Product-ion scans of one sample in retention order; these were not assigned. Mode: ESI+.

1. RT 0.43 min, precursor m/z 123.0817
m/z 67.0530 / 13.0; 77.0387 / 17.4; 81.0676 / 9.0; 104.9281 / 4.2; 123.0792 / 100.0

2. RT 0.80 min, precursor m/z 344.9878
m/z 64.9783 / 7.1; 98.9740 / 12.7; 104.9925 / 91.8; 197.1261 / 6.6; 242.9623 / 7.8; 253.1222 / 4.0; 262.9815 / 100.0; 285.1300 / 8.2

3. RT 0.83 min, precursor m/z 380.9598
m/z 64.9775 / 24.2; 123.0774 / 16.6; 189.1292 / 18.4; 222.9675 / 18.2; 298.8513 / 11.2; 298.9535 / 100.0; 299.2957 / 6.4; 299.9573 / 6.4; 360.9839 / 12.2; 380.9542 / 15.4

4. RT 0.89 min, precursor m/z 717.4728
m/z 459.2751 / 10.1; 657.8277 / 4.8; 717.4669 / 100.0

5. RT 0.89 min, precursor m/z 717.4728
m/z 177.1110 / 14.2; 359.7318 / 6.9; 547.8717 / 7.3; 630.8410 / 11.0; 641.9924 / 3.0; 717.4694 / 100.0

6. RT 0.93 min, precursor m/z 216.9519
m/z 86.0957 / 6.6; 98.9753 / 100.0; 114.9156 / 18.8; 199.0925 / 5.7; 216.9507 / 46.9

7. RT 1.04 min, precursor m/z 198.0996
m/z 69.0462 / 11.7; 70.0473 / 7.9; 110.0432 / 4.0; 113.0608 / 15.7; 138.0773 / 6.0; 140.0721 / 100.0; 152.1437 / 9.0; 198.0974 / 18.7

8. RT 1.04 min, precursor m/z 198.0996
m/z 85.0675 / 9.6; 112.0780 / 19.0; 136.0202 / 9.5; 140.0732 / 62.9; 157.9745 / 2.6; 162.0285 / 7.9; 180.0975 / 2.6; 198.0986 / 100.0

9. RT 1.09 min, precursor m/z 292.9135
m/z 83.1014 / 3.1; 85.0281 / 100.0; 86.0322 / 45.5; 87.0308 / 20.9; 98.9728 / 3.0; 110.1036 / 2.1; 135.0409 / 10.5; 256.9620 / 4.8

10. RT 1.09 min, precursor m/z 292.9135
m/z 85.0282 / 100.0; 85.0850 / 15.1; 86.0311 / 26.8; 87.0321 / 7.7; 147.1182 / 4.8; 229.1449 / 8.0; 230.1474 / 23.8; 231.1483 / 40.6; 233.8988 / 11.5; 250.8919 / 6.7; 274.9370 / 14.7

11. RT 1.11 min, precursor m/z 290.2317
m/z 85.0286 / 100.0; 127.1115 / 6.4; 147.1211 / 2.1; 229.1432 / 20.0

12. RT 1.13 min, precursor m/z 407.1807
m/z 60.0776 / 11.2; 85.0270 / 12.1; 85.9625 / 9.6; 103.1315 / 3.3; 116.9464 / 4.1; 176.9667 / 10.9; 182.9933 / 7.2; 200.9691 / 100.0; 243.0563 / 3.9; 286.0674 / 9.8; 376.9096 / 10.4; 407.1755 / 5.6

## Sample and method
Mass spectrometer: 6560 Q-TOF LC/MS
Study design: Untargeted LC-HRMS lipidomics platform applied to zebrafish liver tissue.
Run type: pooled QC
Dataset: Lipidomics of zebrafish liver tissues
Tags: lipidomics
